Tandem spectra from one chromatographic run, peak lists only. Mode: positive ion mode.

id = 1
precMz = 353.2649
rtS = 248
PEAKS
105.070 = 50
107.083 = 45
117.068 = 62
137.070 = 47
234.112 = 47
235.098 = 47
243.135 = 45
263.111 = 45
351.172 = 100
351.214 = 57

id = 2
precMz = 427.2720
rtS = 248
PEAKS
137.059 = 39
166.136 = 51
203.137 = 43
223.160 = 39
261.112 = 39
283.136 = 41
310.082 = 41
416.759 = 49
425.213 = 100
425.253 = 90

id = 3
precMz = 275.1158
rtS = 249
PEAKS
151.078 = 69
195.140 = 66
202.906 = 66
203.181 = 71
213.131 = 74
217.095 = 69
230.098 = 100
237.145 = 71
243.120 = 77
245.123 = 77

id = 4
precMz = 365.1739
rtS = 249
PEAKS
123.037 = 56
139.110 = 62
167.111 = 53
171.085 = 67
188.082 = 60
201.125 = 53
207.096 = 64
255.170 = 69
363.178 = 84
363.215 = 100

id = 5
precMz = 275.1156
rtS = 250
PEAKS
157.070 = 63
164.111 = 49
207.059 = 61
219.097 = 73
220.043 = 49
225.092 = 63
233.115 = 53
239.125 = 59
255.784 = 53
273.152 = 100

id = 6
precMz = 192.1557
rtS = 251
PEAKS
91.052 = 10
105.033 = 52
119.049 = 100
120.055 = 10
131.089 = 10
151.068 = 11
152.057 = 11
183.091 = 10
189.049 = 9
190.092 = 10

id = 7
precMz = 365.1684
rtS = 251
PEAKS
96.044 = 60
105.035 = 70
166.096 = 44
167.074 = 46
169.122 = 44
204.131 = 42
243.096 = 58
279.159 = 68
313.132 = 51
363.210 = 100

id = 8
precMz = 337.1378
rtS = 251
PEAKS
95.090 = 50
115.055 = 46
139.110 = 54
163.072 = 46
221.088 = 46
237.142 = 54
238.111 = 52
293.037 = 50
314.110 = 48
335.220 = 100

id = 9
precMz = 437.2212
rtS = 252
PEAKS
107.049 = 14
117.073 = 15
141.066 = 16
175.116 = 17
235.133 = 18
317.134 = 21
377.156 = 100
378.162 = 32
435.239 = 26
435.273 = 71

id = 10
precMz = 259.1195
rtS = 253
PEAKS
103.079 = 77
116.057 = 69
124.047 = 89
140.889 = 69
163.073 = 100
164.077 = 100
165.074 = 74
185.041 = 80
223.074 = 77
236.093 = 74

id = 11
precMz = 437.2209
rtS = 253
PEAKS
169.075 = 19
228.132 = 34
245.140 = 32
246.144 = 27
295.156 = 21
317.132 = 64
377.159 = 100
378.158 = 23
435.232 = 34
435.270 = 54

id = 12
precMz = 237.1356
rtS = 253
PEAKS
91.054 = 10
97.063 = 10
105.033 = 69
115.075 = 21
139.077 = 7
151.075 = 7
153.021 = 9
163.075 = 100
164.078 = 16
227.058 = 7

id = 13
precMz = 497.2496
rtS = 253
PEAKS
127.073 = 6
127.113 = 7
143.106 = 6
259.094 = 100
260.097 = 14
260.172 = 5
261.109 = 53
262.114 = 18
477.186 = 6
495.223 = 7

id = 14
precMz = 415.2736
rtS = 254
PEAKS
109.102 = 17
117.068 = 17
153.091 = 17
171.101 = 28
189.112 = 21
227.127 = 100
245.135 = 19
397.221 = 50
398.224 = 20
399.236 = 20

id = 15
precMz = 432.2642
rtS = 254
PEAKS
171.101 = 6
227.128 = 48
228.133 = 9
235.133 = 4
245.138 = 100
246.140 = 14
397.221 = 20
398.221 = 7
415.232 = 47
416.236 = 13

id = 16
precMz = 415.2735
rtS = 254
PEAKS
107.087 = 15
125.096 = 45
135.080 = 13
171.102 = 80
189.111 = 23
215.023 = 9
227.127 = 100
228.129 = 15
261.109 = 25
397.220 = 30

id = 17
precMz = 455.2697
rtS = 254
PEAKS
211.089 = 21
229.095 = 16
239.082 = 16
239.127 = 100
240.129 = 21
261.111 = 18
301.091 = 16
415.239 = 17
419.248 = 14
452.269 = 15

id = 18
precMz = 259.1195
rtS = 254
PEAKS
105.031 = 63
117.090 = 61
155.105 = 66
163.073 = 100
165.081 = 88
185.079 = 61
193.161 = 61
230.225 = 66
236.101 = 71
251.137 = 61

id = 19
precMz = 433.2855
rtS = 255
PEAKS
125.095 = 9
171.102 = 18
189.110 = 6
227.128 = 58
228.130 = 9
245.139 = 100
246.140 = 7
397.220 = 14
415.232 = 55
416.233 = 14

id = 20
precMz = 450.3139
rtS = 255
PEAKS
125.096 = 7
171.099 = 7
189.116 = 8
227.127 = 37
233.078 = 7
245.138 = 100
246.145 = 10
397.224 = 12
415.232 = 37
448.229 = 7

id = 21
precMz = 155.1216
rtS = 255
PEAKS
95.049 = 16
95.084 = 16
99.043 = 8
105.033 = 7
106.988 = 7
109.059 = 6
109.101 = 100
110.104 = 17
113.057 = 7
137.096 = 40

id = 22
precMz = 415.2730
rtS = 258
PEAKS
126.103 = 10
141.113 = 9
171.101 = 100
172.105 = 24
189.111 = 13
193.169 = 8
227.127 = 61
247.132 = 7
295.157 = 10
397.221 = 33

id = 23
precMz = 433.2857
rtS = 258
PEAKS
171.102 = 10
189.110 = 8
227.129 = 93
228.129 = 12
245.137 = 60
246.141 = 12
397.221 = 30
398.224 = 9
415.233 = 100
416.235 = 27

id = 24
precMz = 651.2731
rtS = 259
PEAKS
117.066 = 16
131.085 = 17
281.079 = 13
320.184 = 11
337.105 = 100
337.160 = 11
338.102 = 30
393.230 = 14
505.090 = 11
505.292 = 11

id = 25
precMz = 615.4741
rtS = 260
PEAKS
183.069 = 49
201.079 = 42
219.089 = 34
237.102 = 19
327.183 = 31
345.196 = 45
363.204 = 100
364.211 = 20
471.301 = 21
489.307 = 59

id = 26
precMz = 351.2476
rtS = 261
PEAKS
160.032 = 26
187.146 = 27
193.101 = 32
196.140 = 33
224.105 = 30
254.152 = 29
294.182 = 31
311.207 = 28
329.223 = 26
349.198 = 100

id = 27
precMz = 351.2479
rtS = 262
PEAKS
107.085 = 45
121.102 = 45
153.052 = 43
204.091 = 42
210.068 = 45
262.101 = 48
331.189 = 45
331.214 = 43
349.162 = 45
349.198 = 100

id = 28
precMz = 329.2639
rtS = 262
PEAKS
107.083 = 13
139.110 = 35
149.060 = 100
155.106 = 15
157.121 = 47
177.131 = 21
195.138 = 22
275.196 = 23
293.211 = 100
294.212 = 22

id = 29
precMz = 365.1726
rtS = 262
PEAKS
123.039 = 68
132.079 = 56
183.077 = 61
193.161 = 56
211.099 = 61
227.146 = 61
231.146 = 59
243.097 = 100
328.217 = 61
363.210 = 71

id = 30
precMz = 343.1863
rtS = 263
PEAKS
99.044 = 7
105.035 = 40
163.075 = 100
164.079 = 19
167.083 = 8
171.100 = 7
231.221 = 7
264.115 = 8
293.213 = 10
329.191 = 7

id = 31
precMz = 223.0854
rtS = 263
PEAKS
133.015 = 15
135.079 = 16
175.148 = 13
190.999 = 19
207.032 = 100
208.035 = 35
209.011 = 47
210.015 = 16
211.021 = 15
219.088 = 19

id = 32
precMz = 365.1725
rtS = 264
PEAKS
109.103 = 48
118.043 = 54
205.124 = 48
243.100 = 100
249.049 = 46
250.145 = 48
257.131 = 48
280.103 = 48
331.221 = 61
363.188 = 74

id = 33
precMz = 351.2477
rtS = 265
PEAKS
156.107 = 56
226.086 = 58
249.080 = 53
251.127 = 51
261.099 = 64
303.168 = 51
313.231 = 51
314.249 = 71
331.051 = 53
349.198 = 100

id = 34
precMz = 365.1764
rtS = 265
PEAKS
105.071 = 46
147.080 = 45
151.078 = 43
197.130 = 43
243.096 = 100
325.141 = 41
329.202 = 43
347.183 = 59
348.250 = 89
363.177 = 48

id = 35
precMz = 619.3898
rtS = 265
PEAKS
111.076 = 51
246.142 = 53
255.233 = 73
261.106 = 64
305.181 = 51
309.201 = 69
337.100 = 100
417.253 = 53
457.275 = 75
617.320 = 88

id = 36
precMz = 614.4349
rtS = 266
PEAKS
163.057 = 36
195.172 = 10
199.061 = 11
219.210 = 11
237.218 = 18
255.231 = 100
256.235 = 21
273.239 = 22
611.337 = 11
612.337 = 12

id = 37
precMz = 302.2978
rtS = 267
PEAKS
92.055 = 9
99.122 = 9
123.053 = 8
200.197 = 10
203.174 = 12
248.235 = 12
266.248 = 100
267.252 = 16
284.254 = 14
287.091 = 9

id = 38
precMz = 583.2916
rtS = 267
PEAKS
98.071 = 38
99.041 = 40
109.063 = 41
143.084 = 70
151.119 = 42
183.131 = 38
207.065 = 44
267.158 = 52
581.289 = 44
581.364 = 100

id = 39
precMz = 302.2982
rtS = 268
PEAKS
183.173 = 9
191.884 = 7
203.090 = 7
205.198 = 7
236.238 = 13
240.177 = 8
248.238 = 7
266.248 = 100
267.253 = 17
284.257 = 15

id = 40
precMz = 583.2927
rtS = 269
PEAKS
105.072 = 58
118.073 = 100
143.088 = 78
261.109 = 89
326.157 = 58
337.110 = 84
365.186 = 64
422.703 = 60
581.319 = 73
581.358 = 78

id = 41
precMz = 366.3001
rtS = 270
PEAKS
95.055 = 13
143.085 = 13
151.114 = 13
247.101 = 14
291.073 = 13
325.364 = 13
331.188 = 14
346.246 = 14
348.252 = 100
349.250 = 30

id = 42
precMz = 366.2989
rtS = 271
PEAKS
121.104 = 28
137.103 = 20
170.081 = 22
211.146 = 20
217.206 = 22
232.075 = 19
283.173 = 23
325.188 = 29
348.249 = 100
349.255 = 34

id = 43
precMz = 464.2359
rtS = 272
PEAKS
105.035 = 42
149.024 = 45
149.059 = 100
150.061 = 16
193.087 = 34
237.076 = 29
256.134 = 19
341.100 = 55
342.105 = 24
429.257 = 21

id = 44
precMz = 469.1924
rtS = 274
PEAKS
95.062 = 38
122.047 = 41
141.089 = 41
233.082 = 87
261.106 = 100
262.112 = 39
281.142 = 38
306.180 = 39
397.967 = 36
431.288 = 43

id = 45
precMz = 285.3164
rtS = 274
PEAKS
99.122 = 18
105.071 = 18
154.096 = 18
209.140 = 27
240.233 = 100
241.231 = 18
252.115 = 19
256.108 = 20
265.215 = 18
283.210 = 18

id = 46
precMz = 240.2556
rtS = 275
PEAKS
105.033 = 52
105.070 = 6
119.080 = 6
137.091 = 7
163.075 = 100
164.078 = 18
167.060 = 7
175.148 = 7
183.175 = 12
229.110 = 7

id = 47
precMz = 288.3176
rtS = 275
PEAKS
106.085 = 100
113.063 = 61
187.108 = 31
193.059 = 27
198.053 = 27
234.112 = 32
235.089 = 32
245.142 = 29
253.180 = 42
266.080 = 27

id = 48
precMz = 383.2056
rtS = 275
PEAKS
121.102 = 48
199.157 = 29
225.172 = 31
304.707 = 29
323.146 = 100
345.122 = 28
345.169 = 29
351.173 = 39
358.225 = 30
381.189 = 41

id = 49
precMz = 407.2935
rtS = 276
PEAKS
106.038 = 68
110.068 = 60
139.050 = 100
168.068 = 70
287.155 = 85
293.119 = 63
298.687 = 63
371.111 = 63
405.224 = 95
405.255 = 83

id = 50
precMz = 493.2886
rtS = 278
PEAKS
110.077 = 79
145.102 = 57
149.131 = 57
170.026 = 57
172.077 = 60
261.115 = 100
333.661 = 67
342.177 = 64
344.174 = 60
491.297 = 100

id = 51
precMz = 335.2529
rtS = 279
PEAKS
139.117 = 23
149.060 = 100
161.133 = 24
179.005 = 28
211.093 = 23
259.175 = 23
268.307 = 23
289.136 = 23
307.131 = 25
333.205 = 79

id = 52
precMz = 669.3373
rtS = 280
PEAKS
123.081 = 81
149.063 = 51
169.101 = 72
202.133 = 44
244.218 = 47
353.194 = 100
367.706 = 53
371.187 = 61
526.100 = 47
584.999 = 51

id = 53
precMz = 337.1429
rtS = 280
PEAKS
128.063 = 19
150.126 = 19
151.149 = 21
179.109 = 21
199.061 = 19
219.140 = 19
239.054 = 20
246.080 = 20
319.203 = 22
335.217 = 100

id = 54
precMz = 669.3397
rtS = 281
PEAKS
105.073 = 59
143.069 = 52
149.059 = 58
169.101 = 88
337.109 = 45
337.198 = 64
353.160 = 44
365.131 = 56
650.379 = 45
667.353 = 100

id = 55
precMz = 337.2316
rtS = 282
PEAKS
163.077 = 10
179.109 = 9
183.023 = 13
229.125 = 9
243.101 = 9
244.141 = 10
287.166 = 10
301.215 = 10
335.217 = 100
335.310 = 10

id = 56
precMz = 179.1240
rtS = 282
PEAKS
96.050 = 18
97.992 = 18
105.032 = 23
105.071 = 38
118.075 = 25
123.043 = 100
135.080 = 18
158.957 = 19
161.095 = 51
162.094 = 23

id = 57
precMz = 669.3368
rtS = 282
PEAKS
146.090 = 32
169.100 = 100
170.101 = 33
261.823 = 36
277.182 = 35
309.148 = 36
316.285 = 36
611.266 = 52
667.252 = 46
667.383 = 42

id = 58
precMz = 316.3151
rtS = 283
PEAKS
105.034 = 6
149.060 = 35
197.189 = 6
250.253 = 14
251.253 = 3
262.252 = 5
280.263 = 100
281.265 = 18
298.275 = 12
299.272 = 4

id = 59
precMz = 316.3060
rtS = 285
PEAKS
105.033 = 36
107.046 = 5
149.058 = 100
150.062 = 22
177.164 = 5
250.250 = 7
260.239 = 6
278.246 = 9
297.237 = 7
298.273 = 6

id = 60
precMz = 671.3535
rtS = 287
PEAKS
117.071 = 12
159.081 = 17
337.112 = 16
357.208 = 12
402.247 = 12
429.192 = 14
537.310 = 13
579.333 = 12
669.273 = 100
669.382 = 13

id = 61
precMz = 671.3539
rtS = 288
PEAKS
198.114 = 10
227.143 = 14
248.121 = 9
329.275 = 14
357.205 = 21
404.207 = 11
474.796 = 11
609.243 = 10
667.852 = 10
669.274 = 100

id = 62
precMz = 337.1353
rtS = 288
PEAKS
105.070 = 7
147.084 = 11
157.102 = 9
168.143 = 8
223.038 = 7
263.079 = 7
268.743 = 8
293.211 = 11
334.926 = 7
335.220 = 100

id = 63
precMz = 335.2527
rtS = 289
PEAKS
105.032 = 57
106.038 = 55
149.061 = 93
150.064 = 100
151.065 = 48
223.091 = 57
271.135 = 42
288.230 = 58
297.208 = 41
333.161 = 85

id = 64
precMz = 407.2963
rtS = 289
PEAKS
139.108 = 21
155.107 = 21
161.987 = 21
207.097 = 18
237.142 = 21
320.195 = 18
332.232 = 19
389.242 = 100
391.276 = 20
405.214 = 28

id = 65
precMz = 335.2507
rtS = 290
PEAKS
105.034 = 45
107.087 = 33
135.080 = 32
149.059 = 46
150.062 = 58
189.107 = 33
211.067 = 30
236.087 = 30
264.117 = 31
333.203 = 100

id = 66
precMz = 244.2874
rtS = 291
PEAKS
113.063 = 55
119.082 = 50
155.072 = 100
184.139 = 48
185.122 = 48
198.069 = 64
200.019 = 57
212.088 = 52
226.252 = 52
227.128 = 50

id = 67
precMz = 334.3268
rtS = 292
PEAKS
105.033 = 40
106.035 = 17
149.059 = 100
150.061 = 43
162.139 = 12
179.109 = 10
248.127 = 12
295.203 = 11
316.283 = 27
332.319 = 21

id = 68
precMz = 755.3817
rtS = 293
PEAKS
117.066 = 60
127.077 = 46
167.084 = 63
171.114 = 60
253.160 = 100
313.178 = 55
455.199 = 69
463.217 = 48
521.691 = 48
611.763 = 43

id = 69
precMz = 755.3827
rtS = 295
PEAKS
105.068 = 75
117.071 = 78
143.087 = 69
173.098 = 73
195.119 = 95
253.160 = 100
751.388 = 76
753.294 = 78
753.390 = 86
753.442 = 73

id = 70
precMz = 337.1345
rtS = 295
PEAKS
107.091 = 27
109.065 = 24
109.098 = 26
137.137 = 24
193.120 = 28
194.157 = 29
295.107 = 26
301.215 = 28
303.156 = 40
335.217 = 100

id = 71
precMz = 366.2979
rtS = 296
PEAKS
170.081 = 14
212.126 = 11
229.195 = 9
243.098 = 12
261.138 = 7
291.155 = 8
335.229 = 7
348.252 = 100
349.253 = 25
364.260 = 9

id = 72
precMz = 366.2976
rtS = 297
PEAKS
185.119 = 7
210.115 = 10
212.130 = 8
226.927 = 7
229.195 = 8
243.100 = 9
338.217 = 7
347.020 = 7
348.251 = 100
349.256 = 31

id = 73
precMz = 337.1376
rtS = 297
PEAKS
105.031 = 22
119.091 = 21
123.114 = 21
196.110 = 25
215.098 = 21
227.110 = 22
259.214 = 25
275.167 = 23
290.203 = 22
335.214 = 100

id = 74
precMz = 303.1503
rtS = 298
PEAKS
105.032 = 81
149.057 = 71
154.126 = 56
181.132 = 54
214.111 = 50
247.067 = 52
249.115 = 54
261.110 = 100
267.198 = 65
301.225 = 60

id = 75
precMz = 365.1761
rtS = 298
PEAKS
137.131 = 19
162.086 = 20
252.168 = 20
281.176 = 22
322.194 = 19
323.077 = 21
328.243 = 19
348.253 = 100
349.255 = 29
363.214 = 31

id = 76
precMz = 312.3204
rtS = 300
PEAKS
99.046 = 9
105.034 = 35
149.060 = 100
155.108 = 10
181.116 = 14
277.179 = 13
277.218 = 13
293.210 = 13
294.281 = 11
295.225 = 10

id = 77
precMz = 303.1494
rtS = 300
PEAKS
95.088 = 32
107.035 = 30
135.113 = 32
179.066 = 36
179.136 = 34
187.094 = 32
189.096 = 36
287.205 = 100
288.204 = 34
295.169 = 44

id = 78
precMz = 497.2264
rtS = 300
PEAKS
117.068 = 15
125.099 = 16
195.153 = 18
227.134 = 16
227.164 = 18
237.127 = 17
261.109 = 100
337.110 = 35
342.152 = 18
423.308 = 17

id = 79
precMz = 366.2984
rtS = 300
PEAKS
120.078 = 9
152.105 = 9
159.118 = 8
170.080 = 14
210.115 = 8
231.215 = 10
260.159 = 9
267.064 = 8
348.252 = 100
349.257 = 17

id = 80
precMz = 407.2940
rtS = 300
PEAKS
93.043 = 19
121.039 = 35
139.051 = 18
197.130 = 18
201.165 = 18
293.140 = 22
339.329 = 20
389.243 = 100
390.243 = 26
405.226 = 44

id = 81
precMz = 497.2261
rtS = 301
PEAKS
145.071 = 21
260.156 = 21
261.110 = 100
262.114 = 22
298.227 = 24
381.117 = 22
412.214 = 22
463.299 = 29
481.320 = 25
495.293 = 24

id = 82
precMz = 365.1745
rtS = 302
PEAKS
105.033 = 32
128.069 = 28
189.044 = 23
202.046 = 25
205.113 = 24
243.097 = 41
254.142 = 28
291.212 = 24
345.156 = 24
348.255 = 100

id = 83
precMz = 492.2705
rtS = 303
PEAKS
105.033 = 37
117.091 = 24
149.060 = 100
150.064 = 11
193.084 = 57
257.067 = 11
265.104 = 16
341.102 = 29
342.114 = 16
475.208 = 14

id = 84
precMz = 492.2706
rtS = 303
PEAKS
105.033 = 20
117.091 = 42
149.060 = 100
163.073 = 8
193.086 = 61
194.087 = 14
207.063 = 8
211.097 = 16
265.107 = 14
341.103 = 48

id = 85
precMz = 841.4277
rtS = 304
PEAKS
129.070 = 100
167.090 = 56
169.100 = 51
209.133 = 47
221.134 = 52
279.173 = 99
339.193 = 56
481.218 = 81
602.258 = 52
700.318 = 44

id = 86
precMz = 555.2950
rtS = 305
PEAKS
105.072 = 57
119.081 = 100
125.099 = 55
143.105 = 71
145.102 = 76
173.133 = 88
209.155 = 65
261.108 = 76
279.184 = 71
436.712 = 57

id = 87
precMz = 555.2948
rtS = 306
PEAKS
115.053 = 47
117.069 = 100
131.083 = 88
145.101 = 83
173.132 = 78
227.164 = 45
228.127 = 57
317.179 = 48
495.223 = 58
553.322 = 56

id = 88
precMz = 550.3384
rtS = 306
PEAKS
105.067 = 20
117.068 = 17
131.085 = 33
173.133 = 48
233.152 = 100
234.156 = 22
337.103 = 29
473.237 = 81
474.245 = 22
475.245 = 18

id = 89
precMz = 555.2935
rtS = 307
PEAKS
145.103 = 94
173.138 = 69
183.101 = 85
227.164 = 87
293.208 = 62
321.108 = 96
347.150 = 58
435.192 = 58
495.226 = 100
508.169 = 79

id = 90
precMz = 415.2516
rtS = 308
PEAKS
91.053 = 9
94.078 = 5
95.082 = 6
108.089 = 5
119.086 = 100
127.108 = 5
135.084 = 17
172.866 = 6
281.135 = 5
395.263 = 5

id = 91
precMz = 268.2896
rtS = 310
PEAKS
98.975 = 23
107.084 = 37
128.989 = 27
133.065 = 45
135.081 = 35
160.046 = 34
169.051 = 69
178.055 = 100
227.084 = 38
236.087 = 67

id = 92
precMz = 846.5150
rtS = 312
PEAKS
119.085 = 33
135.079 = 15
415.209 = 99
416.215 = 38
417.220 = 15
432.232 = 26
433.237 = 14
435.269 = 13
437.194 = 100
438.197 = 17

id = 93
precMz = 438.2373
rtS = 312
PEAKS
109.111 = 23
191.179 = 21
213.047 = 25
293.105 = 24
305.665 = 25
309.190 = 22
318.156 = 23
423.273 = 22
435.277 = 100
436.285 = 44

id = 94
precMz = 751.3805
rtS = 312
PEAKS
211.168 = 7
219.141 = 8
337.109 = 10
414.319 = 7
437.191 = 100
438.196 = 30
439.211 = 9
456.213 = 8
493.251 = 8
749.383 = 7

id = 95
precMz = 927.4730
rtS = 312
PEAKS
131.089 = 32
169.100 = 31
222.143 = 25
305.192 = 28
321.917 = 26
426.241 = 29
507.233 = 26
923.013 = 100
923.415 = 31
924.004 = 46

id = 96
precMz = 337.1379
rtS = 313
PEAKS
149.063 = 11
155.078 = 12
193.073 = 11
205.198 = 11
224.108 = 11
261.154 = 11
301.225 = 13
303.195 = 11
320.241 = 20
335.219 = 100

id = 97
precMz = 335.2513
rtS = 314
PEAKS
97.064 = 37
105.035 = 57
149.057 = 100
150.063 = 37
164.995 = 43
197.013 = 43
215.142 = 43
231.121 = 41
243.177 = 37
333.201 = 83

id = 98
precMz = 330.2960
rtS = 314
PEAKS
105.032 = 29
105.072 = 9
147.117 = 12
149.060 = 100
150.062 = 13
165.133 = 10
195.135 = 13
277.214 = 15
278.221 = 15
295.227 = 15

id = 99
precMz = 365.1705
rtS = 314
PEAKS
109.104 = 86
153.130 = 59
163.074 = 59
173.159 = 59
181.025 = 59
275.191 = 100
344.312 = 77
348.258 = 73
363.212 = 64
363.330 = 68

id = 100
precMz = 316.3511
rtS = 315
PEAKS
105.033 = 90
106.051 = 27
106.084 = 11
136.124 = 12
149.060 = 97
163.075 = 100
263.199 = 20
279.227 = 20
281.210 = 95
282.213 = 14

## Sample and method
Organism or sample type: Homo sapiens
Instrument: maXis
Study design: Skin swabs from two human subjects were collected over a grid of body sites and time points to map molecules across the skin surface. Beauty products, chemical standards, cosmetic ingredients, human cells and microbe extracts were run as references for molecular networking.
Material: skin swab
Study: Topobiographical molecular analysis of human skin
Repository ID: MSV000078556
